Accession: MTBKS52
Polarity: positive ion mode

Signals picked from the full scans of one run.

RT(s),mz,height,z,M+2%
925,589.548,3.9e1,-,-
925,670.622,3.3e1,-,-
925,633.611,3.3e1,-,-
925,559.495,2.6e1,-,-
925,101.964,2.0e1,-,-
925,483.466,1.4e1,-,-
925,707.686,1.3e1,-,-
926,620.600,6.3e1,-,-
926,623.621,4.3e1,-,-
926,597.597,3.2e1,-,-
926,508.264,1.8e1,-,-
926,495.469,1.7e1,-,-
926,545.490,1.5e1,-,-
926,406.336,1.4e1,-,-
926,140.994,6.4e1,-,-
926,512.517,5.4e1,-,-
926,532.484,5.3e1,-,-
926,690.687,3.6e1,-,-
926,142.986,3.5e1,-,-
926,643.579,2.2e1,-,-
926,571.589,9.8e0,-,-
926,124.968,9.1e0,-,-
927,476.416,1.9e1,-,-
927,673.621,1.7e1,-,-
927,717.700,1.6e1,-,-
927,243.885,4.3e1,-,-
927,117.957,1.1e1,-,-
928,496.480,5.5e1,-,-
928,539.534,4.9e1,-,-
928,644.601,4.7e1,-,-
928,654.593,3.3e1,-,-
929,512.507,6.1e1,-,-
929,676.660,3.9e1,-,-
929,570.595,3.4e1,-,-
929,575.524,3.4e1,-,-
929,165.990,3.1e1,-,-
929,500.503,2.6e1,-,-
929,568.572,6.9e1,1,-
929,596.600,6.1e1,-,-
929,616.574,5.8e1,-,-
929,555.551,4.4e1,-,-
929,541.541,3.6e1,-,-
929,453.785,2.8e1,-,-
929,699.658,2.0e1,-,-
930,157.082,6.9e1,-,-
930,630.585,5.4e1,-,-
930,650.652,5.1e1,-,-
930,115.963,3.8e1,-,-
930,642.573,3.4e1,-,-
930,513.517,2.4e1,-,-
930,464.412,1.3e1,-,-
930,609.602,5.1e1,-,-
930,223.986,3.9e1,-,-
930,138.978,2.7e1,-,-
930,570.485,2.4e1,-,-
930,487.349,1.3e1,-,-
931,510.496,6.8e1,-,-
931,638.643,5.6e1,-,-
931,664.669,4.2e1,-,-
931,504.448,2.1e1,-,-
931,483.468,2.1e1,-,-
931,715.670,1.4e1,-,-
931,632.598,6.0e1,-,-
931,646.620,5.8e1,-,-
931,549.508,4.9e1,-,-
931,649.634,3.6e1,-,-
931,656.597,3.6e1,-,-
931,170.090,1.1e1,-,-
932,383.267,3.4e1,-,-
932,101.009,3.1e1,-,-
932,624.627,6.3e1,-,-
932,527.534,2.6e1,-,-
932,684.637,2.5e1,-,-
932,456.459,1.9e1,-,-
932,486.482,1.7e1,-,-
932,529.244,1.6e1,-,-
932,766.674,1.1e1,-,-
933,619.587,4.2e1,-,-
933,672.628,3.9e1,-,-
933,575.531,3.8e1,-,-
933,518.468,3.7e1,-,-
933,142.991,3.4e1,-,-
933,507.461,2.6e1,-,-
933,573.521,2.5e1,-,-
933,714.677,2.5e1,-,-
933,516.440,2.1e1,-,-
933,456.804,9.1e0,-,-
933,636.626,6.6e1,-,-
933,508.486,6.4e1,-,-
933,586.519,4.1e1,-,-
933,631.605,3.5e1,-,-
933,544.477,2.8e1,1,-
933,357.260,9.1e0,-,-
934,586.526,5.6e1,-,-
934,555.552,3.6e1,-,-
934,598.522,3.5e1,-,-
934,561.510,2.8e1,-,-
934,685.643,2.2e1,-,-
934,720.730,1.7e1,-,-
934,517.443,1.6e1,-,-
934,546.498,5.4e1,-,-
934,558.501,4.2e1,-,-
934,535.494,3.2e1,-,-
934,691.665,2.7e1,-,-
934,457.322,2.3e1,-,-
934,485.485,1.6e1,-,-
935,498.493,5.9e1,1,-
935,537.512,5.1e1,-,-
935,621.602,4.6e1,-,-
935,142.987,2.8e1,-,-
935,635.614,5.3e1,-,-
935,652.665,3.8e1,-,-
935,492.446,3.3e1,-,-
935,158.965,2.8e1,-,-
935,768.719,1.1e1,-,-
935,117.961,1.0e1,-,-
936,539.525,5.0e1,-,-
936,692.697,3.6e1,-,-
936,625.642,3.2e1,-,-
936,673.641,2.9e1,-,-
936,632.606,6.9e1,-,-
936,581.564,5.8e1,-,-
936,563.530,5.3e1,-,-
936,567.556,5.0e1,-,-
936,660.641,4.8e1,-,-
936,484.486,4.7e1,-,-
936,656.586,4.0e1,-,-
936,518.460,3.8e1,-,-
936,661.636,3.0e1,-,-
936,533.475,2.0e1,-,-
936,306.891,2.0e1,-,-
937,582.588,6.2e1,-,-
937,630.595,5.7e1,-,-
937,614.561,4.8e1,-,-
937,339.336,3.9e1,-,-
937,469.453,1.4e1,-,-
937,496.474,5.8e1,-,-
937,633.603,4.8e1,-,-
937,182.960,3.8e1,-,-
937,243.881,3.4e1,-,-
937,716.710,2.9e1,-,-
937,706.710,2.8e1,-,-
937,138.974,1.9e1,-,-
937,468.448,1.9e1,-,-
938,512.509,6.9e1,-,-
938,551.530,6.3e1,-,-
938,675.661,3.2e1,-,-
938,383.278,3.1e1,-,-
938,265.958,1.3e1,-,-
938,140.990,6.3e1,-,-
938,680.695,3.8e1,-,-
938,639.647,3.8e1,-,-
938,603.563,3.7e1,-,-
938,649.627,3.5e1,-,-
938,504.460,2.2e1,-,-
938,102.087,1.8e1,-,-
938,617.418,1.7e1,-,-
938,444.442,9.3e0,-,-
939,546.505,6.1e1,-,-
939,508.476,5.8e1,-,-
939,664.658,5.4e1,-,-
939,656.618,4.6e1,-,-
939,563.519,4.1e1,-,-
939,541.549,4.1e1,-,-
939,165.988,2.9e1,-,-
939,103.955,2.0e1,-,-
939,685.634,1.7e1,-,-
939,728.660,1.4e1,-,-
939,574.524,6.9e1,-,-
939,589.541,4.3e1,-,-
939,700.645,2.7e1,-,-
939,677.679,2.5e1,-,-
939,691.684,2.1e1,-,-
939,740.697,1.7e1,-,-
940,384.341,6.8e1,-,-
940,621.599,4.9e1,-,-
940,672.638,4.9e1,-,-
940,629.576,2.7e1,-,-
940,733.736,1.0e1,-,-
940,553.548,5.6e1,-,-
940,577.534,4.9e1,-,-
940,549.514,3.9e1,-,-
940,617.571,3.5e1,-,-
940,626.554,2.9e1,-,-
940,136.017,1.4e1,-,-
941,572.500,4.4e1,-,-
941,226.951,4.4e1,-,-
941,482.459,4.2e1,-,-
941,528.540,3.3e1,1,-
941,509.488,2.8e1,-,-
941,413.274,2.7e1,-,-
941,623.622,4.5e1,-,-
941,694.693,2.6e1,-,-
941,568.442,2.3e1,-,-
941,136.022,1.5e1,-,-
941,711.632,1.2e1,-,-
942,579.557,6.2e1,-,-
942,616.564,6.0e1,-,-
942,637.633,5.0e1,-,-
942,688.670,4.4e1,-,-
942,611.623,3.8e1,-,-
942,182.963,3.6e1,-,-
942,138.980,2.4e1,-,-
942,733.719,1.8e1,-,-
942,748.753,1.3e1,-,-
942,717.682,1.3e1,-,-
942,113.963,9.1e0,-,-
942,157.082,6.8e1,-,-
942,537.520,4.5e1,-,-
942,546.490,4.3e1,-,-
942,518.464,3.1e1,1,-
942,468.446,2.8e1,-,-
942,689.648,2.4e1,-,-
942,499.498,2.2e1,-,-
942,500.512,1.9e1,-,-
942,472.472,1.9e1,-,-
943,508.483,6.3e1,-,-
943,581.572,5.7e1,-,-
943,539.517,4.9e1,-,-
943,506.467,3.9e1,-,-
943,142.985,2.1e1,-,-
943,647.618,4.5e1,-,-
943,684.628,3.2e1,-,-
943,547.504,2.8e1,-,-
943,732.721,2.4e1,-,-
943,754.685,1.2e1,-,-
943,736.754,9.8e0,-,-
944,662.642,6.7e1,-,-
944,628.569,5.2e1,-,-
944,523.500,3.7e1,-,-
944,587.523,3.0e1,-,-
944,691.671,2.4e1,-,-
944,710.674,2.0e1,-,-
944,114.012,1.4e1,-,-
944,555.552,4.9e1,-,-
944,609.597,4.7e1,-,-
944,549.512,4.2e1,-,-
944,654.580,3.2e1,-,-
944,673.623,2.9e1,-,-
944,693.698,2.6e1,-,-
944,223.987,2.4e1,-,-
944,243.874,2.0e1,-,-
945,635.625,5.2e1,-,-
945,652.651,5.1e1,-,-
945,674.653,4.9e1,-,-
945,494.466,4.4e1,-,-
945,544.461,2.3e1,-,-
945,101.966,9.1e0,-,-
945,679.696,3.2e1,-,-
945,511.500,3.0e1,-,-
945,561.513,3.0e1,-,-
945,500.501,2.6e1,-,-
945,516.440,1.8e1,-,-
946,600.541,5.8e1,-,-
946,512.515,5.3e1,-,-
946,670.617,3.9e1,-,-
946,685.632,2.2e1,-,-
946,129.990,1.3e1,-,-
946,457.328,1.2e1,-,-
946,567.554,6.1e1,-,-
946,553.539,5.7e1,-,-
946,525.518,3.9e1,-,-
946,556.571,3.9e1,-,-
946,530.470,2.9e1,-,-
946,726.683,2.4e1,-,-
946,430.912,2.0e1,-,-
947,630.582,6.3e1,-,-
947,546.502,5.5e1,-,-
947,649.633,5.1e1,-,-
947,506.460,4.2e1,-,-
947,265.959,1.5e1,-,-
947,692.685,4.8e1,-,-
947,569.581,4.5e1,-,-
947,637.640,3.9e1,-,-
947,643.584,2.9e1,-,-
947,490.433,2.0e1,-,-
947,533.475,1.9e1,-,-
947,162.909,1.3e1,-,-
948,588.547,6.8e1,-,-
948,614.562,5.4e1,1,-
948,595.591,4.8e1,-,-
948,633.602,4.5e1,-,-
948,498.500,4.4e1,-,-
948,558.501,3.9e1,-,-
948,158.964,3.0e1,-,-
948,689.661,2.5e1,-,-
948,141.958,2.3e1,-,-
948,519.460,2.1e1,-,-
948,713.669,1.9e1,-,-
948,676.662,5.6e1,-,-
948,496.475,5.5e1,-,-
948,674.643,4.7e1,-,-
948,575.521,4.6e1,-,-
948,113.013,3.7e1,-,-
948,645.602,3.3e1,-,-
948,165.989,1.9e1,-,-
948,517.431,1.9e1,-,-
948,115.959,1.7e1,-,-
948,498.888,1.6e1,-,-
949,140.993,4.9e1,-,-
949,661.640,4.1e1,-,-
949,143.068,3.8e1,-,-
949,482.466,3.8e1,-,-
949,601.541,3.5e1,-,-
949,535.491,3.4e1,-,-
949,611.611,3.1e1,-,-
949,492.444,2.9e1,-,-
949,710.656,2.4e1,-,-
949,223.983,1.9e1,-,-
949,703.690,1.9e1,-,-
949,283.216,9.5e0,-,-
949,617.570,5.3e1,-,-
949,575.392,1.6e1,-,-
949,101.009,1.5e1,-,-
950,596.590,6.7e1,-,-
950,646.608,6.5e1,-,-
950,652.663,5.1e1,-,-
950,637.631,5.0e1,-,-
950,494.456,4.5e1,-,-
950,642.589,4.1e1,-,-
950,629.567,3.7e1,-,-
950,413.261,3.4e1,-,-
950,730.713,3.0e1,-,-
950,597.611,2.7e1,-,-
950,714.687,2.6e1,-,-
950,136.015,1.2e1,-,-
950,512.509,6.6e1,-,-
950,638.654,6.4e1,-,-
950,591.559,5.7e1,-,-
950,688.669,4.5e1,-,-
950,704.682,3.5e1,-,-
950,514.538,3.3e1,-,-
950,500.509,2.9e1,-,-
950,521.483,2.9e1,-,-
950,115.965,1.7e1,-,-
951,441.314,3.5e1,-,-
951,182.963,3.5e1,-,-
951,528.542,2.9e1,-,-
951,679.673,2.9e1,-,-
951,145.954,2.6e1,-,-
951,693.703,2.4e1,-,-
951,485.500,2.0e1,-,-
951,113.961,1.1e1,-,-
951,532.477,4.6e1,-,-
951,482.457,4.1e1,-,-
951,535.502,3.7e1,-,-
951,651.643,3.7e1,-,-
951,518.467,2.9e1,-,-
951,559.489,2.1e1,-,-
951,142.989,1.9e1,-,-
951,729.686,1.1e1,-,-
951,795.538,1.0e1,-,-
952,144.978,6.9e1,-,-
952,542.561,3.8e1,-,-
952,661.650,3.7e1,-,-
952,587.529,3.5e1,-,-
952,141.955,3.1e1,-,-
952,643.594,2.9e1,-,-
952,103.959,2.1e1,-,-
952,738.669,1.8e1,-,-
952,499.507,1.7e1,-,-
952,101.006,1.3e1,-,-
952,579.557,6.4e1,-,-
952,567.566,6.2e1,-,-
952,563.534,5.6e1,-,-
952,583.590,4.5e1,-,-
952,654.605,4.3e1,-,-
952,584.601,4.0e1,-,-
952,558.495,3.7e1,-,-
952,631.584,3.6e1,-,-
952,507.464,2.5e1,-,-
952,100.008,2.4e1,-,-
952,667.698,2.3e1,-,-
952,681.688,2.1e1,-,-
953,652.655,5.6e1,-,-
953,649.640,4.0e1,-,-
953,668.603,3.9e1,-,-
953,686.653,3.9e1,-,-
953,513.504,3.2e1,-,-
953,384.339,2.4e1,-,-
953,717.687,2.1e1,-,-
953,701.673,2.1e1,-,-
953,715.690,2.0e1,-,-
953,105.953,1.2e1,-,-
953,589.545,4.4e1,-,-
953,544.482,3.0e1,-,-
953,533.484,2.5e1,-,-
953,722.693,2.2e1,-,-
953,740.694,2.1e1,-,-
954,338.335,5.9e1,-,-
954,498.494,5.2e1,-,-
954,566.883,1.8e1,-,-
954,560.515,5.8e1,-,-
954,523.490,3.7e1,-,-
954,511.500,2.9e1,-,-
954,468.446,2.2e1,-,-
954,744.730,2.0e1,-,-
954,516.447,2.0e1,-,-
955,638.638,6.1e1,-,-
955,579.564,5.9e1,-,-
